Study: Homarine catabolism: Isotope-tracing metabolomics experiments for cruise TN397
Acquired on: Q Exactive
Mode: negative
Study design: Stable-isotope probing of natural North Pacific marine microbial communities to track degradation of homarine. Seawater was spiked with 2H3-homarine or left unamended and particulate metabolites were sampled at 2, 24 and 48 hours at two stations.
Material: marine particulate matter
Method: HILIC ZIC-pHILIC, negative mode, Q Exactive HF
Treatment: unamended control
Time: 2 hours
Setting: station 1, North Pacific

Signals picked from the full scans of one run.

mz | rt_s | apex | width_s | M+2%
123.0302 | 37 | 6.4e4 | 22 | -
131.0605 | 37 | 4.9e4 | 13 | -
82.0287 | 38 | 6.3e5 | 16 | -
76.9869 | 38 | 5.5e5 | 7 | -
61.0011 | 38 | 5.2e5 | 8 | -
117.0198 | 38 | 1.3e5 | 12 | -
108.0444 | 38 | 6.7e4 | 14 | -
137.0710 | 38 | 6.0e4 | 8 | -
158.0352 | 38 | 5.6e4 | 20 | -
61.0360 | 39 | 1.5e5 | 9 | -
221.1545 | 39 | 5.2e4 | 31 | -
119.0240 | 40 | 1.5e5 | 30 | -
63.9994 | 40 | 9.1e4 | 182 | -
150.0301 | 40 | 8.7e4 | 13 | -
143.0354 | 40 | 8.0e4 | 14 | -
110.0349 | 41 | 6.2e5 | 26 | -
111.0553 | 41 | 6.1e5 | 45 | -
95.0240 | 41 | 5.3e5 | 55 | -
108.0556 | 41 | 3.6e5 | 10 | -
146.0351 | 41 | 1.7e5 | 13 | -
80.0242 | 41 | 9.8e4 | 15 | -
83.0433 | 41 | 7.3e4 | 19 | -
218.1046 | 41 | 6.1e4 | 7 | -
131.0434 | 41 | 5.8e4 | 19 | -
132.0387 | 41 | 5.8e4 | 9 | -
129.0296 | 41 | 5.7e4 | 49 | -
134.0543 | 41 | 5.6e4 | 15 | -
97.0509 | 41 | 4.9e4 | 5 | -
112.0506 | 42 | 1.8e5 | 7 | -
166.0615 | 42 | 1.5e5 | 7 | -
126.0299 | 42 | 1.0e5 | 28 | -
96.0192 | 42 | 8.8e4 | 25 | -
176.0572 | 42 | 8.4e4 | 11 | -
117.0448 | 42 | 8.3e4 | 15 | -
154.0614 | 42 | 8.1e4 | 12 | -
179.0569 | 42 | 8.0e4 | 15 | -
97.0033 | 42 | 7.4e4 | 15 | -
178.0727 | 42 | 7.0e4 | 17 | -
61.0174 | 43 | 4.4e5 | 6 | -
61.0024 | 44 | 1.5e5 | 5 | -
249.1785 | 44 | 6.6e4 | 20 | -
105.9823 | 44 | 5.4e4 | 24 | -
237.0892 | 44 | 5.3e4 | 17 | -
106.0969 | 45 | 5.4e4 | 19 | -
179.0933 | 46 | 4.8e4 | 6 | -
76.9869 | 47 | 4.3e5 | 5 | -
148.0620 | 47 | 1.5e5 | 16 | -
125.0710 | 47 | 9.2e4 | 20 | -
336.3278 | 47 | 8.1e4 | 33 | -
169.0513 | 47 | 8.0e4 | 25 | -
178.0615 | 47 | 7.8e4 | 17 | -
93.0196 | 47 | 5.8e4 | 9 | -
193.0727 | 48 | 4.8e4 | 5 | -
126.0664 | 49 | 5.7e4 | 7 | -
91.0389 | 51 | 6.9e4 | 49 | -
114.9352 | 52 | 9.1e4 | 32 | -
116.9334 | 52 | 5.1e4 | 9 | -
230.1047 | 53 | 6.9e4 | 43 | -
136.0507 | 54 | 6.2e5 | 8 | -
61.0362 | 54 | 1.3e5 | 15 | -
134.0544 | 54 | 4.8e4 | 11 | -
117.0197 | 54 | 1.1e5 | 5 | -
170.9962 | 54 | 6.7e4 | 44 | -
131.0434 | 54 | 5.6e4 | 5 | -
215.0095 | 54 | 5.5e4 | 18 | -
92.0130 | 54 | 4.9e4 | 7 | -
149.0542 | 54 | 4.6e4 | 10 | -
102.0549 | 55 | 1.9e5 | 112 | -
61.0014 | 57 | 3.3e5 | 4 | -
238.1277 | 57 | 5.9e4 | 39 | -
239.1400 | 58 | 7.0e4 | 55 | -
214.0810 | 60 | 1.1e5 | 18 | -
143.0354 | 60 | 8.0e4 | 18 | -
137.0711 | 60 | 5.2e4 | 15 | -
185.0827 | 61 | 1.5e5 | 5 | -
158.0716 | 61 | 1.3e5 | 8 | -
188.0573 | 61 | 1.2e5 | 13 | -
211.0735 | 61 | 8.6e4 | 55 | -
96.0193 | 61 | 7.2e4 | 17 | -
227.1047 | 61 | 6.7e4 | 59 | -
176.0935 | 61 | 6.1e4 | 15 | -
193.0727 | 61 | 5.8e4 | 11 | -
178.0616 | 61 | 5.5e4 | 17 | -
227.0350 | 61 | 5.2e4 | 13 | -
159.0303 | 61 | 5.0e4 | 11 | -
61.0044 | 62 | 6.6e4 | 10 | -
237.0893 | 62 | 6.4e4 | 6 | -
96.9590 | 63 | 5.8e5 | 9 | -
191.0570 | 63 | 5.9e4 | 33 | -
134.0544 | 63 | 5.4e4 | 6 | -
200.0573 | 64 | 5.3e4 | 11 | -
132.0194 | 64 | 4.7e4 | 12 | -
115.0027 | 64 | 4.7e4 | 7 | -
170.0467 | 65 | 6.2e4 | 5 | -
180.0773 | 65 | 4.7e4 | 10 | -
61.0359 | 66 | 1.4e5 | 19 | -
131.0434 | 66 | 8.7e4 | 16 | -
115.0058 | 66 | 6.4e4 | 41 | -
176.0572 | 66 | 5.5e4 | 19 | -
79.9562 | 67 | 4.8e4 | 15 | -
